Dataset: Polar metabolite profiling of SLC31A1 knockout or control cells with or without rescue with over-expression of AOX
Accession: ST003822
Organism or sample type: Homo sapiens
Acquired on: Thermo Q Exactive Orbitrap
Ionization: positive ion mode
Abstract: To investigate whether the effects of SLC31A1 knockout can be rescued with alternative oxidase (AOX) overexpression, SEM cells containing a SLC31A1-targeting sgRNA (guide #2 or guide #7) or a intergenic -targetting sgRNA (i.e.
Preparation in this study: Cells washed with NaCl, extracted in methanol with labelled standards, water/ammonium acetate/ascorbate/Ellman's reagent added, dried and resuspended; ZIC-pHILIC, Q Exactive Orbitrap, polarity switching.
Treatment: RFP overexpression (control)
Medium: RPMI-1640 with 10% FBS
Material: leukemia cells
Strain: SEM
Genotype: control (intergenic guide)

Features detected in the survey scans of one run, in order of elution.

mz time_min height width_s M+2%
602.730 18.42 4.1e4 21 -
436.827 18.42 4.0e4 14 -
179.064 18.42 3.4e4 9 -
666.792 18.42 3.3e4 9 -
514.803 18.42 3.1e4 15 -
434.829 18.45 2.6e5 26 -
456.812 18.45 2.5e5 21 -
412.847 18.45 2.1e5 23 -
144.932 18.45 1.9e5 20 -
240.886 18.45 1.4e5 26 -
618.764 18.45 1.1e5 21 -
702.746 18.45 1.0e5 24 -
144.974 18.45 1.0e5 23 -
662.730 18.45 1.0e5 23 -
578.749 18.45 9.1e4 21 -
786.727 18.45 9.0e4 27 -
430.793 18.45 8.5e4 20 -
640.747 18.45 8.3e4 26 -
684.708 18.45 8.1e4 27 -
190.050 18.45 7.8e4 110 -
724.728 18.45 7.2e4 26 -
746.712 18.45 6.7e4 27 -
640.720 18.45 5.5e4 26 -
768.691 18.45 5.2e4 21 -
96.044 18.45 4.9e4 57 -
149.117 18.45 4.3e4 18 -
79.990 18.45 3.8e4 14 -
536.759 18.45 3.7e4 26 -
390.865 18.45 3.5e4 14 -
162.076 18.45 2.9e4 101 -
494.768 18.47 3.0e5 24 -
366.820 18.47 2.2e5 20 -
244.884 18.47 1.8e5 20 -
512.804 18.47 1.6e5 20 -
574.803 18.47 1.6e5 18 -
472.785 18.47 1.5e5 21 -
444.769 18.47 1.3e5 17 -
390.801 18.47 1.2e5 23 -
160.895 18.47 1.2e5 17 -
428.820 18.47 1.1e5 20 -
616.701 18.47 8.9e4 20 -
496.766 18.47 6.6e4 21 -
128.916 18.47 6.1e4 6 -
612.756 18.47 5.8e4 17 -
886.681 18.47 5.7e4 24 -
120.066 18.47 5.4e4 104 -
970.664 18.47 4.8e4 21 -
572.740 18.47 4.6e4 18 -
414.846 18.47 3.9e4 17 -
160.848 18.47 3.7e4 17 -
582.810 18.47 3.3e4 17 -
430.820 18.47 2.9e4 11 -
315.174 18.47 2.5e4 12 -
284.837 18.50 3.2e5 18 -
338.805 18.50 1.9e5 17 -
450.803 18.50 1.6e5 18 -
510.741 18.50 1.5e5 18 -
534.761 18.50 1.4e5 24 -
596.786 18.50 1.3e5 21 -
534.786 18.50 1.1e5 20 -
260.858 18.50 1.1e5 18 -
680.762 18.50 1.0e5 24 -
218.866 18.50 1.0e5 14 -
196.938 18.50 9.5e4 29 -
88.112 18.50 9.1e4 114 -
488.759 18.50 7.7e4 18 -
156.945 18.50 7.2e4 41 -
682.761 18.50 5.4e4 18 -
444.795 18.50 5.4e4 14 -
330.864 18.50 5.1e4 20 -
700.682 18.50 4.8e4 21 -
406.775 18.50 4.6e4 9 -
313.143 18.50 4.2e4 105 -
864.699 18.50 4.2e4 14 -
474.783 18.50 4.1e4 11 -
526.716 18.50 4.1e4 14 -
498.829 18.50 4.1e4 20 -
346.837 18.50 3.6e4 14 -
598.785 18.50 3.1e4 14 -
620.763 18.50 3.1e4 9 -
694.674 18.50 3.0e4 11 -
113.071 18.50 3.0e4 46 -
133.069 18.50 3.0e4 40 -
178.035 18.50 2.9e4 8 -
844.688 18.50 2.7e4 18 -
262.856 18.50 2.7e4 14 -
348.867 18.50 2.4e4 12 -
298.813 18.52 2.5e5 14 -
324.829 18.52 1.9e5 18 -
96.928 18.52 1.9e5 20 -
404.776 18.52 1.9e5 17 -
344.839 18.52 1.3e5 18 -
382.795 18.52 9.0e4 14 -
352.845 18.52 8.6e4 23 -
556.765 18.52 8.4e4 23 -
696.737 18.52 7.5e4 17 -
802.702 18.52 7.5e4 18 -
340.803 18.52 6.8e4 11 -
300.811 18.52 6.7e4 12 -
634.739 18.52 6.2e4 15 -
678.699 18.52 6.1e4 18 -
466.777 18.52 5.9e4 15 -
306.883 18.52 5.6e4 21 -
740.703 18.52 5.5e4 20 -
130.050 18.52 5.5e4 105 -
512.740 18.52 5.3e4 20 -
239.149 18.52 4.7e4 104 -
550.761 18.52 4.4e4 17 -
160.956 18.52 4.4e4 17 -
446.767 18.52 3.8e4 15 -
155.045 18.52 3.2e4 96 -
250.051 18.52 3.0e4 38 -
246.882 18.52 2.8e4 18 -
698.735 18.52 2.7e4 11 -
490.822 18.52 2.6e4 12 -
277.200 18.52 2.4e4 90 -
420.750 18.52 2.4e4 9 -
600.731 18.55 1.4e5 24 -
160.895 18.55 9.5e4 15 -
718.720 18.55 7.4e4 20 -
528.779 18.55 6.9e4 15 -
590.777 18.55 6.8e4 17 -
550.735 18.55 6.4e4 20 -
138.920 18.55 5.6e4 17 -
460.744 18.55 4.9e4 11 -
762.681 18.55 4.8e4 21 -
902.656 18.55 4.4e4 14 -
576.802 18.55 3.9e4 9 -
186.924 18.55 3.9e4 18 -
852.671 18.55 3.8e4 24 -
268.870 18.55 3.6e4 23 -
656.696 18.55 3.5e4 17 -
712.710 18.55 3.3e4 12 -
322.857 18.55 3.2e4 9 -
704.744 18.55 2.8e4 23 -
110.060 18.55 2.7e4 93 -
656.721 18.57 5.7e4 21 -
368.818 18.57 4.7e4 23 -
138.055 18.57 4.4e4 98 -
202.180 18.57 4.2e4 96 -
808.709 18.57 4.2e4 27 -
948.677 18.57 4.0e4 21 -
180.872 18.57 3.9e4 12 -
176.092 18.57 3.4e4 90 -
818.675 18.57 3.0e4 6 -
429.238 18.57 2.9e4 14 -
251.185 18.60 5.8e4 101 -
160.847 18.60 3.5e4 17 -
184.073 18.60 3.0e4 75 -
206.067 18.60 2.7e4 87 -
212.165 18.60 2.4e4 57 -
228.196 18.62 1.1e5 111 -
222.917 18.62 3.6e4 49 -
744.738 18.62 2.9e4 9 -
153.091 18.62 2.7e4 96 -
212.912 18.62 2.6e4 11 -
198.149 18.62 2.5e4 90 -
143.082 18.65 4.8e4 96 -
594.723 18.65 4.6e4 18 -
230.140 18.65 3.4e4 96 -
141.139 18.65 2.9e4 39 -
371.314 18.67 3.6e4 96 -
78.957 18.67 3.5e4 11 -
161.165 18.67 3.2e4 54 -
142.086 18.67 2.5e4 90 -
188.092 18.70 8.2e4 117 -
144.975 18.70 4.2e4 9 -
90.055 18.70 2.6e4 83 -
626.746 18.70 2.5e4 6 -
185.092 18.73 4.3e4 101 -
801.753 18.73 2.9e4 23 -
147.169 18.73 2.6e4 36 -
251.000 18.73 2.5e4 83 -
796.682 18.73 2.5e4 40 -
149.071 18.73 2.4e4 72 -
309.227 18.75 3.0e4 90 -
767.748 18.75 2.8e4 26 -
100.076 18.75 2.5e4 56 -
434.333 18.75 2.5e4 92 -
188.129 18.75 2.4e4 81 -
208.155 18.78 5.4e4 104 -
792.736 18.78 3.4e4 20 -
812.656 18.78 2.7e4 14 -
128.992 18.80 4.5e4 22 -
137.071 18.80 3.4e4 96 -
290.269 18.80 2.8e4 36 -
809.741 18.80 2.3e4 14 -
152.047 18.83 1.5e5 124 -
213.160 18.83 6.8e4 110 -
75.100 18.83 2.8e4 84 -
199.170 18.83 2.6e4 87 -
144.973 18.83 2.6e4 14 -
178.036 18.83 2.4e4 81 -
179.064 18.83 2.4e4 81 -
922.748 18.85 4.8e4 25 -
804.757 18.88 3.1e4 20 -
170.118 18.88 2.9e4 93 -
180.160 18.88 2.5e4 86 -
866.755 18.88 2.4e4 16 -
195.123 18.91 9.6e4 117 -
938.722 18.91 4.6e4 36 -
900.764 18.91 4.1e4 31 -
128.960 18.91 4.0e4 39 -
709.785 18.91 2.4e4 30 -
169.950 18.91 2.3e4 25 -
676.805 18.93 5.9e4 30 -
530.829 18.93 5.5e4 30 -
782.771 18.93 3.1e4 30 -
486.838 18.96 1.7e5 30 -
592.828 18.96 6.6e4 25 -
636.790 18.96 5.6e4 25 -
838.759 18.96 5.3e4 28 -
592.802 18.96 4.4e4 31 -
193.144 18.96 3.5e4 105 -
798.744 18.96 3.4e4 39 -
800.807 18.96 3.3e4 28 -
128.994 18.96 2.7e4 14 -
159.186 18.96 2.7e4 80 -
712.789 18.96 2.6e4 20 -
944.722 18.96 2.6e4 19 -
158.118 18.96 2.6e4 81 -
126.128 18.96 2.5e4 78 -
826.738 18.96 2.5e4 20 -
835.760 18.96 2.4e4 25 -
762.763 18.96 2.4e4 16 -
446.845 18.98 3.1e5 33 -
552.812 18.98 1.2e5 28 -
548.866 18.98 6.7e4 36 -
614.806 18.98 5.3e4 28 -
716.825 18.98 4.9e4 26 -
208.061 18.98 3.6e4 95 -
720.772 18.98 3.6e4 25 -
420.866 18.98 3.2e4 30 -
378.879 18.98 3.0e4 30 -
155.082 18.98 2.8e4 80 -
793.766 18.98 2.4e4 14 -
570.845 19.01 8.5e4 37 -
508.846 19.01 6.9e4 34 -
658.772 19.01 4.3e4 25 -
245.234 19.01 2.6e4 37 -
358.892 19.01 2.6e4 31 -
610.861 19.01 2.5e4 40 -
136.112 19.01 2.3e4 83 -
191.128 19.04 1.6e5 124 -
151.097 19.04 6.2e4 105 -
694.842 19.04 2.5e4 30 -
860.742 19.04 2.4e4 22 -
486.864 19.06 9.3e4 36 -
632.844 19.06 5.7e4 33 -
698.788 19.06 4.9e4 36 -
776.760 19.06 3.1e4 31 -
144.066 19.06 3.0e4 89 -
341.884 19.06 2.8e4 37 -
906.772 19.06 2.6e4 25 -
654.827 19.09 6.5e4 30 -
754.778 19.09 5.8e4 34 -
738.809 19.09 3.6e4 25 -
206.943 19.09 3.5e4 51 -
842.706 19.09 3.1e4 31 -
354.894 19.09 2.6e4 34 -
884.788 19.09 2.5e4 20 -
160.016 19.11 2.9e4 67 -
394.852 19.14 2.5e4 48 -
312.907 19.17 2.6e4 34 -
140.107 19.17 2.4e4 75 -
167.107 19.19 2.9e4 95 -
129.139 19.24 1.3e5 111 -
189.196 19.24 7.4e4 110 -
152.071 19.30 2.6e4 81 -
172.133 19.32 8.4e4 108 -
388.850 19.37 2.4e4 47 -
294.227 19.37 2.4e4 75 -
292.908 19.40 2.5e4 70 -
214.091 19.40 2.5e4 84 -
366.821 19.43 2.3e4 31 -
284.920 19.51 2.4e4 61 -
144.982 19.56 1.3e5 119 -
217.107 19.58 3.0e4 75 -
234.923 19.58 3.0e4 30 -
136.076 19.58 2.6e4 83 -
241.155 19.61 3.9e4 98 -
338.852 19.61 2.7e4 41 -
218.949 19.71 9.3e4 53 -
362.897 19.74 6.9e4 33 -
312.900 19.77 6.5e4 31 -
322.878 19.77 3.5e4 47 -
382.843 19.77 2.7e4 41 -
376.837 19.77 2.4e4 28 -
300.896 19.79 4.0e4 36 -
316.870 19.79 2.6e4 34 -
166.065 19.79 2.6e4 64 -
239.139 19.82 1.7e5 105 -
221.017 19.82 7.9e4 33 -
164.930 19.82 3.5e4 49 -
218.896 19.82 2.3e4 41 -
123.040 19.84 8.3e4 72 -
202.922 19.84 3.3e4 34 -
240.931 19.84 2.8e4 52 -
202.918 19.84 2.6e4 39 -
482.802 19.84 2.5e4 33 -
202.934 19.87 2.9e4 41 -
191.164 19.87 2.6e4 86 -
142.948 19.87 2.4e4 23 -
182.078 19.90 7.2e4 52 -
226.937 19.90 2.8e4 50 -
240.143 19.90 2.5e4 77 -
237.994 19.92 6.0e4 33 -
215.028 19.92 4.5e4 27 -
378.899 19.92 3.3e4 14 -
544.805 19.92 2.5e4 28 -
161.050 19.95 3.0e5 58 -
374.902 19.95 1.9e5 17 -
146.081 19.95 1.4e5 116 -
378.872 19.95 7.8e4 31 -
139.018 19.95 6.3e4 61 -
219.983 19.95 5.0e4 34 -
394.847 19.95 3.1e4 27 -
280.983 19.95 3.1e4 16 -
266.915 19.95 2.9e4 23 -
168.123 19.95 2.6e4 83 -
179.990 19.95 2.4e4 19 -
143.040 19.97 2.7e5 66 -
296.925 19.97 1.9e5 27 -
315.970 19.97 1.1e5 19 -
297.960 19.97 9.6e4 20 -
119.040 19.97 8.8e4 41 -
239.028 19.97 8.0e4 25 -
438.839 19.97 7.9e4 19 -
104.071 19.97 7.9e4 111 -
137.050 19.97 7.8e4 56 -
274.994 19.97 7.7e4 16 -
198.001 19.97 7.5e4 33 -
273.960 19.97 7.4e4 20 -
460.821 19.97 4.1e4 20 -
418.892 19.97 3.6e4 20 -
360.864 19.97 3.2e4 28 -
216.012 19.97 3.1e4 25 -
120.024 19.97 3.0e4 66 -
444.846 19.97 2.6e4 34 -
462.857 19.97 2.4e4 30 -
